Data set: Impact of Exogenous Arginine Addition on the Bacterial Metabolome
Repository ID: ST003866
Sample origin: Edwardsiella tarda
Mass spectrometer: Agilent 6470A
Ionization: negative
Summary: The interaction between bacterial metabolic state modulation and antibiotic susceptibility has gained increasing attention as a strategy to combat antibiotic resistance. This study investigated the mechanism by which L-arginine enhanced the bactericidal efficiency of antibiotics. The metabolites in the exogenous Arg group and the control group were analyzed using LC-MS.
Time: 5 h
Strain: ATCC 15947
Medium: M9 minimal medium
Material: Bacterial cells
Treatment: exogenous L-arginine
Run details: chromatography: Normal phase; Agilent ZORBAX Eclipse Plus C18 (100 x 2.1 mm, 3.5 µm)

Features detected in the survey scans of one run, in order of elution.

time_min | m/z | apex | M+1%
6.76 | 615.007 | 8.2e5 | -
6.76 | 589.031 | 6.3e5 | -
6.76 | 416.979 | 6.0e5 | -
6.76 | 515.032 | 5.3e5 | -
6.76 | 332.978 | 5.0e5 | -
6.77 | 267.196 | 8.0e5 | -
6.77 | 679.022 | 5.0e5 | -
6.78 | 456.200 | 6.7e5 | -
6.78 | 571.021 | 5.1e5 | -
6.79 | 265.142 | 2.4e6 | -
6.79 | 251.165 | 1.5e6 | -
6.79 | 210.076 | 1.3e6 | -
6.79 | 200.011 | 1.1e6 | -
6.79 | 112.989 | 9.0e5 | -
6.79 | 647.015 | 6.9e5 | -
6.79 | 572.996 | 6.8e5 | -
6.79 | 484.267 | 4.4e5 | -
6.80 | 459.202 | 2.7e6 | 24
6.80 | 567.008 | 6.7e5 | -
6.80 | 599.037 | 5.2e5 | -
6.80 | 528.991 | 5.0e5 | -
6.80 | 595.044 | 4.4e5 | -
6.81 | 619.021 | 8.8e5 | -
6.81 | 384.166 | 7.8e5 | -
6.81 | 547.001 | 5.9e5 | -
6.81 | 665.044 | 5.5e5 | -
6.81 | 112.980 | 5.0e5 | -
6.81 | 508.985 | 4.7e5 | -
6.82 | 242.176 | 7.1e5 | -
6.82 | 336.973 | 6.5e5 | -
6.82 | 474.982 | 6.0e5 | -
6.83 | 301.121 | 1.3e6 | -
6.84 | 295.152 | 5.6e5 | -
6.84 | 599.014 | 5.3e5 | -
6.84 | 562.993 | 4.9e5 | -
6.84 | 116.904 | 4.6e5 | -
6.84 | 551.014 | 4.0e5 | -
6.85 | 390.239 | 2.8e6 | 24
6.85 | 227.165 | 2.6e6 | -
6.85 | 395.243 | 8.0e5 | -
6.85 | 683.033 | 4.6e5 | -
6.86 | 600.217 | 1.5e6 | -
6.86 | 668.205 | 7.5e5 | -
6.86 | 309.076 | 4.6e5 | -
6.86 | 194.987 | 4.3e5 | -
6.87 | 270.207 | 3.4e6 | -
6.87 | 495.236 | 1.4e6 | 34
6.87 | 637.009 | 6.1e5 | -
6.87 | 421.199 | 6.0e5 | -
6.87 | 333.015 | 3.8e5 | -
6.88 | 368.977 | 1.9e6 | -
6.88 | 412.966 | 1.0e6 | -
6.88 | 103.919 | 4.8e5 | -
6.88 | 128.034 | 4.6e5 | -
6.88 | 303.006 | 4.3e5 | -
6.88 | 362.176 | 4.2e5 | -
6.88 | 428.979 | 4.1e5 | -
6.89 | 368.184 | 2.6e6 | -
6.90 | 291.160 | 1.0e6 | -
6.91 | 229.180 | 4.8e5 | -
6.91 | 129.054 | 3.9e5 | -
6.92 | 242.176 | 5.8e5 | -
6.92 | 455.241 | 4.5e5 | -
6.92 | 498.982 | 4.4e5 | -
6.93 | 258.150 | 2.1e6 | -
6.93 | 412.210 | 2.1e6 | -
6.93 | 299.918 | 3.8e5 | -
6.94 | 602.232 | 3.5e6 | 27
6.94 | 670.220 | 1.8e6 | -
6.94 | 566.182 | 1.1e6 | -
6.94 | 524.215 | 8.9e5 | -
6.94 | 738.208 | 7.1e5 | -
6.94 | 116.564 | 7.1e5 | -
6.95 | 249.149 | 1.2e6 | -
6.95 | 140.034 | 4.8e5 | -
6.96 | 187.133 | 8.5e5 | -
6.96 | 647.053 | 3.9e5 | -
6.97 | 503.202 | 1.3e6 | -
6.97 | 232.984 | 1.0e6 | -
6.97 | 478.257 | 9.9e5 | -
6.97 | 530.988 | 4.2e5 | -
6.98 | 443.082 | 1.3e6 | -
6.98 | 215.165 | 9.9e5 | -
6.98 | 511.071 | 5.0e5 | -
6.99 | 421.101 | 1.4e6 | -
6.99 | 267.102 | 1.1e6 | -
6.99 | 308.915 | 6.6e5 | -
6.99 | 565.239 | 4.5e5 | -
7.00 | 116.951 | 4.4e5 | -
7.01 | 419.166 | 8.1e5 | -
7.01 | 487.153 | 4.2e5 | -
7.01 | 589.010 | 3.8e5 | -
7.02 | 351.178 | 2.9e6 | 17
7.02 | 183.102 | 1.7e6 | -
7.02 | 283.110 | 1.6e6 | -
7.02 | 164.926 | 1.1e6 | -
7.02 | 113.007 | 9.0e5 | -
7.02 | 277.142 | 5.7e5 | -
7.02 | 345.031 | 5.6e5 | -
7.03 | 112.980 | 5.2e5 | -
